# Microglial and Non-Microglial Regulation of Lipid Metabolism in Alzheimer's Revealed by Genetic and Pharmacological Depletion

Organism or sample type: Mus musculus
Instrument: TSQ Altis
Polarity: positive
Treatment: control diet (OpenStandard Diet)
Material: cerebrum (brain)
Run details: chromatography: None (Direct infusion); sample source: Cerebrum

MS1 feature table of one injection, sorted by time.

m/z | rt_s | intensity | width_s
651.3 | 4 | 3.2e5 | 6
887.1 | 5 | 1.1e5 | 6
685.9 | 6 | 2.1e5 | 12
879.0 | 6 | 1.8e5 | 7
556.9 | 7 | 2.6e5 | 9
976.4 | 7 | 1.9e5 | 4
987.5 | 7 | 1.6e5 | 20
642.6 | 8 | 2.6e5 | 10
698.4 | 9 | 5.8e5 | 4
927.9 | 9 | 3.0e5 | 12
990.0 | 9 | 2.3e5 | 8
637.1 | 9 | 1.8e5 | 7
638.9 | 10 | 2.1e5 | 24
652.9 | 10 | 1.7e5 | 6
965.1 | 10 | 1.7e5 | 15
677.0 | 11 | 2.9e5 | 13
611.6 | 11 | 2.9e5 | 24
985.3 | 11 | 2.8e5 | 8
947.8 | 11 | 2.7e5 | 10
672.6 | 11 | 2.7e5 | 7
677.8 | 11 | 2.4e5 | 23
926.2 | 11 | 2.2e5 | 11
897.8 | 12 | 4.3e5 | 13
555.8 | 12 | 3.0e5 | 5
938.1 | 12 | 2.6e5 | 11
927.1 | 12 | 2.3e5 | 25
552.5 | 12 | 2.2e5 | 10
541.6 | 13 | 2.8e5 | 9
940.3 | 13 | 2.3e5 | 18
871.2 | 13 | 2.2e5 | 11
950.8 | 13 | 1.7e5 | 15
597.4 | 14 | 1.0e6 | 8
710.6 | 14 | 5.1e5 | 28
705.0 | 14 | 4.1e5 | 10
915.1 | 14 | 2.6e5 | 11
895.1 | 14 | 2.3e5 | 17
986.0 | 14 | 2.3e5 | 8
877.8 | 14 | 2.0e5 | 5
935.1 | 14 | 2.0e5 | 8
910.1 | 14 | 1.9e5 | 17
934.3 | 14 | 1.6e5 | 10
525.8 | 15 | 3.3e5 | 11
947.3 | 15 | 3.0e5 | 12
655.6 | 15 | 2.9e5 | 22
702.8 | 15 | 2.8e5 | 9
621.9 | 15 | 2.8e5 | 9
564.9 | 15 | 2.3e5 | 10
560.0 | 15 | 2.2e5 | 5
964.3 | 15 | 2.1e5 | 15
890.1 | 15 | 2.0e5 | 11
827.4 | 16 | 3.3e5 | 8
946.2 | 16 | 3.2e5 | 12
967.5 | 16 | 3.1e5 | 14
627.0 | 16 | 2.9e5 | 10
854.1 | 16 | 2.9e5 | 15
974.1 | 16 | 2.6e5 | 22
957.1 | 16 | 2.2e5 | 14
931.7 | 16 | 2.2e5 | 17
612.3 | 17 | 5.0e5 | 5
911.6 | 17 | 3.6e5 | 27
714.1 | 17 | 3.1e5 | 7
939.8 | 17 | 2.9e5 | 14
941.5 | 17 | 2.7e5 | 25
900.1 | 17 | 2.4e5 | 9
642.3 | 17 | 2.4e5 | 11
664.2 | 17 | 2.0e5 | 10
955.3 | 17 | 1.8e5 | 12
751.6 | 18 | 5.4e5 | 17
711.2 | 18 | 4.6e5 | 12
950.4 | 18 | 2.1e5 | 11
997.3 | 18 | 2.1e5 | 20
969.9 | 19 | 3.8e5 | 30
887.5 | 19 | 2.7e5 | 14
877.7 | 19 | 2.3e5 | 21
635.0 | 19 | 2.2e5 | 14
949.4 | 19 | 2.2e5 | 5
972.4 | 20 | 3.2e5 | 8
924.5 | 20 | 2.6e5 | 10
868.0 | 20 | 2.4e5 | 7
984.3 | 20 | 2.0e5 | 8
880.8 | 20 | 1.8e5 | 4
954.8 | 21 | 4.3e5 | 7
930.9 | 21 | 2.7e5 | 9
667.6 | 21 | 2.3e5 | 9
921.2 | 21 | 1.4e5 | 7
675.3 | 22 | 4.6e5 | 17
828.2 | 22 | 2.9e5 | 16
823.8 | 22 | 2.7e5 | 14
865.7 | 22 | 2.5e5 | 44
996.1 | 22 | 2.2e5 | 13
960.0 | 22 | 2.2e5 | 14
967.7 | 23 | 5.1e5 | 7
967.0 | 23 | 3.3e5 | 6
996.4 | 23 | 2.4e5 | 21
962.1 | 23 | 2.3e5 | 6
698.7 | 23 | 2.1e5 | 8
829.2 | 24 | 3.8e5 | 22
945.7 | 24 | 3.3e5 | 20
993.2 | 24 | 2.9e5 | 12
703.8 | 24 | 2.9e5 | 11
